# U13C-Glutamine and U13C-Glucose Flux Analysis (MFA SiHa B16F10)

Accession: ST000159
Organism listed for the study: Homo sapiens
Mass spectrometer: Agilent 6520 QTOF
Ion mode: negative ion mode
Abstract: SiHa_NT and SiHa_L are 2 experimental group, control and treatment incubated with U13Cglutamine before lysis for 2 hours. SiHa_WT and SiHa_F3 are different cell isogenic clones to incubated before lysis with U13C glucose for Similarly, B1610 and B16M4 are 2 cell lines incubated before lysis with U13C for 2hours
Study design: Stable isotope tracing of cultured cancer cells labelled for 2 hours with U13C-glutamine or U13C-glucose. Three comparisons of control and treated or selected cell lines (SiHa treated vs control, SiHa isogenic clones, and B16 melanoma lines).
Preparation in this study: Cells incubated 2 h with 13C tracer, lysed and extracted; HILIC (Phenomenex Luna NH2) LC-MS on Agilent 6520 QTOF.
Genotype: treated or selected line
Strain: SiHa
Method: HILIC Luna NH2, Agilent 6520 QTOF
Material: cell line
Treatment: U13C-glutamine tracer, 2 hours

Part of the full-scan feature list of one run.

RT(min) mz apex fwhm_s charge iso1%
25.93 458.830 5.4e3 311 - -
25.94 413.854 4.7e3 7 - -
25.96 552.818 6.6e3 305 - -
25.96 594.776 5.4e3 262 - -
25.98 474.842 4.9e4 326 1 37
26.06 194.936 5.3e3 20 - -
26.09 415.874 5.6e3 332 - -
26.11 413.859 4.5e3 8 - -
26.14 413.825 4.4e3 13 - -
26.23 414.874 1.7e4 332 - -
26.28 455.835 4.7e3 315 - -
26.34 413.859 4.8e3 7 - -
26.39 194.905 5.4e3 8 - -
26.48 194.936 5.9e3 8 - -
26.51 579.816 7.0e3 294 - -
26.54 457.832 6.7e3 316 - -
26.56 335.902 2.6e4 332 - -
26.59 318.888 7.3e3 330 - -
26.66 413.856 5.5e3 28 - -
26.69 336.899 1.1e5 334 1 24
26.69 412.825 1.4e4 334 - -
26.69 194.905 5.1e3 11 - -
26.71 397.865 2.2e4 332 - -
26.73 172.958 2.0e5 422 - -
26.73 395.868 1.7e4 332 - -
26.73 535.809 8.5e3 315 - -
26.76 156.946 1.2e4 410 - -
26.78 173.958 2.1e4 421 - -
26.79 154.948 1.3e5 427 - -
26.79 294.890 1.3e4 248 1 16
26.79 490.801 5.5e3 189 1 42
26.79 214.914 5.2e3 365 - -
26.79 196.906 4.1e3 296 - -
26.81 310.902 2.9e4 256 1 23
26.81 352.858 2.0e4 249 1 31
26.81 430.835 9.0e3 175 - -
26.83 136.937 3.3e4 423 - -
26.83 370.869 2.3e4 179 1 26
26.83 293.891 1.5e4 243 - -
26.83 274.881 1.3e4 350 - -
